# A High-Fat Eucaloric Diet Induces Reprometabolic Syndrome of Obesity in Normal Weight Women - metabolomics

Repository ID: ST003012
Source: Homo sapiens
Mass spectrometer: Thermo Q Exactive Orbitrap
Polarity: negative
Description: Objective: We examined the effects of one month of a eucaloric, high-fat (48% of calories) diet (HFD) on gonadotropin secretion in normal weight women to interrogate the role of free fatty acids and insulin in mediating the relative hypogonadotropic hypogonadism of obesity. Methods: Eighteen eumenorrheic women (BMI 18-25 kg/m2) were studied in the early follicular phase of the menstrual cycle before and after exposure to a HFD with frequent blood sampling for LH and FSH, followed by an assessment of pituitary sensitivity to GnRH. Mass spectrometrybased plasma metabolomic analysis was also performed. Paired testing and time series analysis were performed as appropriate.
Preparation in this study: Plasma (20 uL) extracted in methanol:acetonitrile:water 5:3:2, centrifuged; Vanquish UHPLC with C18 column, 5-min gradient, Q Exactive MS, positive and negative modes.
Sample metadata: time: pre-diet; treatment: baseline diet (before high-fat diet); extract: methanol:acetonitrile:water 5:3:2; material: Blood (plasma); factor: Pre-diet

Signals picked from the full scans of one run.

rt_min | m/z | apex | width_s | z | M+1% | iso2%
1.91 | 353.201 | 3.1e5 | 2 | - | - | -
1.91 | 299.260 | 6.9e4 | 10 | - | - | -
1.91 | 305.161 | 4.7e4 | 2 | - | - | -
1.92 | 138.018 | 2.8e5 | 4 | - | - | -
1.92 | 243.160 | 2.6e5 | 4 | 1 | 17 | -
1.92 | 556.326 | 2.3e5 | 5 | 1 | 33 | -
1.92 | 794.935 | 1.8e5 | 5 | 2 | 83 | -
1.92 | 223.028 | 1.5e5 | 3 | - | - | -
1.92 | 393.174 | 1.0e5 | 2 | - | - | -
1.92 | 612.262 | 9.5e4 | 5 | - | - | -
1.92 | 622.335 | 8.7e4 | 6 | - | - | -
1.92 | 172.039 | 8.6e4 | 2 | - | - | -
1.92 | 626.331 | 8.6e4 | 8 | - | - | -
1.92 | 137.891 | 7.1e4 | 10 | - | - | -
1.92 | 291.145 | 6.8e4 | 4 | - | - | -
1.92 | 705.382 | 6.2e4 | 6 | - | - | -
1.92 | 221.085 | 5.4e4 | 8 | - | - | -
1.92 | 854.498 | 5.3e4 | 10 | - | - | -
1.92 | 99.007 | 4.9e4 | 12 | - | - | -
1.92 | 108.005 | 4.8e4 | 6 | - | - | -
1.92 | 166.993 | 4.7e4 | 3 | - | - | -
1.92 | 107.037 | 4.3e4 | 2 | - | - | -
1.92 | 313.239 | 4.2e4 | 2 | - | - | -
1.92 | 378.242 | 3.6e4 | 3 | - | - | -
1.93 | 397.227 | 1.5e5 | 2 | - | - | -
1.93 | 421.226 | 1.4e5 | 3 | - | - | -
1.93 | 480.310 | 9.6e4 | 6 | - | - | -
1.93 | 144.922 | 3.3e5 | 15 | - | - | -
1.93 | 476.279 | 2.0e5 | 3 | 1 | 26 | -
1.93 | 162.103 | 2.0e5 | 5 | - | - | -
1.93 | 305.216 | 1.5e5 | 2 | - | - | -
1.93 | 156.066 | 1.3e5 | 3 | - | - | -
1.93 | 323.190 | 1.1e5 | 2 | - | - | -
1.93 | 253.093 | 9.2e4 | 6 | - | - | -
1.93 | 720.897 | 6.7e4 | 2 | - | - | -
1.93 | 313.115 | 6.3e4 | 7 | - | - | -
1.93 | 251.113 | 6.2e4 | 7 | - | - | -
1.93 | 155.070 | 6.1e4 | 11 | - | - | -
1.93 | 279.124 | 5.7e4 | 5 | - | - | -
1.93 | 183.012 | 5.0e4 | 2 | - | - | -
1.94 | 162.099 | 1.4e5 | 5 | - | - | -
1.94 | 588.331 | 9.8e4 | 5 | - | - | -
1.94 | 597.305 | 8.3e4 | 2 | - | - | -
1.94 | 99.006 | 7.0e4 | 14 | - | - | -
1.94 | 349.204 | 5.5e4 | 5 | - | - | -
1.94 | 305.033 | 1.3e5 | 6 | - | - | -
1.94 | 151.039 | 1.1e5 | 3 | - | - | -
1.94 | 748.569 | 1.0e5 | 12 | - | - | -
1.94 | 800.509 | 6.9e4 | 10 | - | - | -
1.94 | 881.514 | 6.8e4 | 9 | - | - | -
1.94 | 449.130 | 6.5e4 | 3 | - | - | -
1.94 | 161.913 | 6.4e4 | 5 | - | - | -
1.94 | 367.216 | 5.6e4 | 2 | - | - | -
1.94 | 305.180 | 5.1e4 | 8 | - | - | -
1.94 | 762.581 | 5.1e4 | 13 | - | - | -
1.94 | 826.525 | 5.0e4 | 6 | - | - | -
1.94 | 256.192 | 3.9e4 | 2 | - | - | -
1.95 | 165.091 | 3.1e5 | 5 | - | - | -
1.95 | 201.149 | 2.7e5 | 5 | - | - | -
1.95 | 407.208 | 1.5e5 | 2 | - | - | -
1.95 | 223.125 | 1.3e5 | 6 | - | - | -
1.95 | 286.086 | 1.1e5 | 4 | - | - | -
1.95 | 163.096 | 1.0e5 | 5 | - | - | -
1.95 | 297.244 | 8.6e4 | 17 | - | - | -
1.95 | 183.102 | 7.8e4 | 8 | - | - | -
1.95 | 157.068 | 6.3e4 | 5 | - | - | -
1.95 | 205.107 | 5.9e4 | 6 | - | - | -
1.95 | 303.200 | 5.9e4 | 2 | - | - | -
1.95 | 117.931 | 4.6e4 | 2 | - | - | -
1.95 | 99.044 | 4.1e4 | 2 | - | - | -
1.96 | 337.206 | 1.2e5 | 2 | - | - | -
1.96 | 307.195 | 1.2e5 | 2 | - | - | -
1.96 | 405.192 | 8.4e4 | 1 | - | - | -
1.96 | 848.508 | 5.0e4 | 5 | - | - | -
1.96 | 238.098 | 3.8e4 | 3 | - | - | -
1.96 | 576.295 | 8.1e4 | 5 | - | - | -
1.96 | 160.051 | 7.1e4 | 2 | - | - | -
1.96 | 200.094 | 6.8e4 | 2 | - | - | -
1.96 | 742.540 | 5.2e4 | 2 | - | - | -
1.96 | 524.336 | 4.5e4 | 3 | - | - | -
1.96 | 235.101 | 3.7e4 | 3 | - | - | -
1.97 | 150.001 | 2.9e5 | 2 | - | - | -
1.97 | 208.105 | 2.4e5 | 7 | 1 | 21 | -
1.97 | 833.518 | 2.1e5 | 10 | 1 | 39 | -
1.97 | 806.499 | 1.7e5 | 10 | 1 | 46 | -
1.97 | 673.482 | 1.3e5 | 15 | - | - | -
1.97 | 880.508 | 1.3e5 | 10 | - | - | -
1.97 | 580.327 | 1.3e5 | 5 | - | - | -
1.97 | 590.347 | 6.8e4 | 7 | - | - | -
1.97 | 284.104 | 6.5e4 | 5 | - | - | -
1.97 | 375.258 | 5.6e4 | 9 | - | - | -
1.97 | 904.514 | 4.6e4 | 2 | - | - | -
1.97 | 199.133 | 2.6e5 | 4 | - | - | -
1.97 | 297.120 | 2.5e5 | 6 | - | - | -
1.97 | 747.567 | 2.1e5 | 12 | - | - | -
1.97 | 524.279 | 2.0e5 | 14 | - | - | -
1.97 | 500.279 | 1.6e5 | 11 | 1 | 31 | -
1.97 | 419.248 | 1.5e5 | 10 | - | - | -
1.97 | 632.319 | 1.2e5 | 6 | - | - | -
1.97 | 624.352 | 8.6e4 | 10 | - | - | -
1.97 | 381.232 | 7.4e4 | 2 | - | - | -
1.97 | 699.497 | 7.0e4 | 14 | - | - | -
1.97 | 802.524 | 6.8e4 | 12 | - | - | -
1.97 | 225.113 | 6.7e4 | 7 | - | - | -
1.97 | 745.551 | 6.4e4 | 11 | - | - | -
1.97 | 646.335 | 6.3e4 | 4 | - | - | -
1.97 | 311.187 | 6.2e4 | 1 | - | - | -
1.97 | 636.262 | 6.2e4 | 2 | - | - | -
1.97 | 373.242 | 5.9e4 | 10 | - | - | -
1.97 | 850.524 | 5.7e4 | 9 | - | - | -
1.97 | 295.086 | 5.1e4 | 5 | - | - | -
1.97 | 856.510 | 4.9e4 | 7 | - | - | -
1.97 | 783.502 | 4.7e4 | 7 | - | - | -
1.97 | 664.384 | 4.5e4 | 3 | - | - | -
1.97 | 604.363 | 4.5e4 | 4 | - | - | -
1.97 | 504.309 | 4.2e4 | 4 | - | - | -
1.97 | 694.394 | 4.1e4 | 7 | - | - | -
1.97 | 861.551 | 3.7e4 | 5 | - | - | -
1.97 | 859.532 | 3.4e4 | 8 | - | - | -
1.98 | 506.325 | 9.0e4 | 11 | - | - | -
1.98 | 125.023 | 6.5e4 | 15 | - | - | -
1.98 | 830.496 | 6.4e4 | 13 | - | - | -
1.98 | 419.230 | 5.0e4 | 3 | - | - | -
1.98 | 529.314 | 4.3e4 | 7 | - | - | -
1.98 | 353.217 | 4.2e4 | 4 | - | - | -
1.98 | 351.221 | 3.7e4 | 2 | - | - | -
1.98 | 152.034 | 1.6e5 | 2 | - | - | -
1.99 | 213.149 | 2.5e5 | 12 | - | - | -
1.99 | 321.211 | 6.5e4 | 2 | - | - | -
1.99 | 294.179 | 5.8e4 | 3 | - | - | -
1.99 | 708.410 | 5.0e4 | 7 | - | - | -
1.99 | 680.414 | 4.5e4 | 7 | - | - | -
1.99 | 778.563 | 3.9e4 | 3 | - | - | -
2.00 | 283.192 | 2.2e5 | 12 | 1 | 19 | -
2.00 | 473.283 | 1.6e5 | 2 | - | - | -
2.00 | 483.245 | 5.3e4 | 5 | - | - | -
2.00 | 197.118 | 3.6e4 | 7 | - | - | -
2.00 | 257.176 | 1.9e5 | 5 | - | - | -
2.00 | 407.282 | 1.7e5 | 4 | 1 | 34 | -
2.00 | 528.310 | 1.5e5 | 9 | - | - | -
2.00 | 782.499 | 9.5e4 | 11 | - | - | -
2.00 | 761.582 | 9.0e4 | 21 | - | - | -
2.00 | 652.384 | 8.7e4 | 15 | - | - | -
2.00 | 343.071 | 6.9e4 | 9 | - | - | -
2.00 | 568.362 | 5.1e4 | 9 | - | - | -
2.00 | 579.089 | 4.8e4 | 5 | - | - | -
2.00 | 831.499 | 4.1e4 | 4 | - | - | -
2.00 | 122.974 | 3.6e4 | 4 | - | - | -
2.00 | 431.247 | 3.5e4 | 2 | - | - | -
2.01 | 199.170 | 1.5e5 | 5 | - | - | -
2.01 | 211.127 | 1.1e5 | 10 | - | - | -
2.01 | 277.144 | 9.4e4 | 4 | - | - | -
2.01 | 524.148 | 9.3e4 | 7 | - | - | -
2.01 | 299.198 | 8.7e4 | 2 | - | - | -
2.01 | 638.368 | 8.3e4 | 13 | - | - | -
2.01 | 417.232 | 8.2e4 | 13 | - | - | -
2.01 | 498.263 | 6.9e4 | 2 | - | - | -
2.01 | 433.263 | 6.1e4 | 13 | - | - | -
2.01 | 453.285 | 5.2e4 | 2 | - | - | -
2.01 | 272.187 | 4.3e4 | 1 | - | - | -
2.01 | 807.942 | 4.1e4 | 2 | - | - | -
2.01 | 563.075 | 3.4e4 | 2 | - | - | -
2.01 | 281.140 | 4.3e4 | 5 | - | - | -
2.02 | 270.208 | 1.7e5 | 3 | - | - | -
2.02 | 343.213 | 1.6e5 | 3 | - | - | -
2.02 | 497.129 | 7.0e4 | 7 | - | - | -
2.02 | 268.192 | 6.0e4 | 6 | - | - | -
2.02 | 195.138 | 5.4e4 | 1 | - | - | -
2.02 | 722.425 | 5.1e4 | 13 | - | - | -
2.02 | 355.249 | 4.5e4 | 4 | - | - | -
2.02 | 262.976 | 4.1e4 | 6 | - | - | -
2.03 | 560.300 | 5.5e4 | 2 | - | - | -
2.03 | 433.237 | 5.4e4 | 3 | - | - | -
2.03 | 297.047 | 1.9e5 | 2 | - | - | -
2.04 | 878.499 | 2.8e5 | 9 | 1 | 58 | -
2.04 | 445.138 | 1.8e5 | 13 | - | - | -
2.04 | 153.091 | 1.2e5 | 4 | - | - | -
2.04 | 666.400 | 1.0e5 | 14 | - | - | -
2.04 | 612.332 | 9.6e4 | 5 | - | - | -
2.04 | 521.119 | 6.1e4 | 7 | - | - | -
2.04 | 599.321 | 4.9e4 | 3 | - | - | -
2.04 | 209.118 | 1.9e5 | 10 | - | - | -
2.04 | 215.051 | 1.9e5 | 3 | - | - | -
2.04 | 160.935 | 6.5e4 | 17 | - | - | -
2.04 | 331.192 | 6.1e4 | 4 | - | - | -
2.04 | 626.348 | 4.7e4 | 2 | - | - | -
2.05 | 215.165 | 2.8e5 | 11 | - | - | -
2.05 | 191.107 | 1.1e5 | 8 | - | - | -
2.05 | 257.133 | 5.3e4 | 9 | - | - | -
2.05 | 181.123 | 3.3e4 | 2 | - | - | -
2.05 | 73.028 | 1.7e5 | 46 | - | - | -
2.05 | 311.118 | 1.0e5 | 6 | - | - | -
2.05 | 507.157 | 7.7e4 | 6 | - | - | -
2.05 | 101.932 | 6.3e4 | 11 | - | - | -
2.06 | 237.150 | 7.4e4 | 3 | - | - | -
2.06 | 826.560 | 5.0e4 | 10 | - | - | -
2.07 | 802.561 | 2.9e5 | 20 | 1 | 56 | 17
2.07 | 503.109 | 2.3e5 | 10 | 1 | 37 | -
2.07 | 421.148 | 1.5e5 | 10 | - | - | -
2.07 | 538.315 | 1.3e5 | 6 | - | - | -
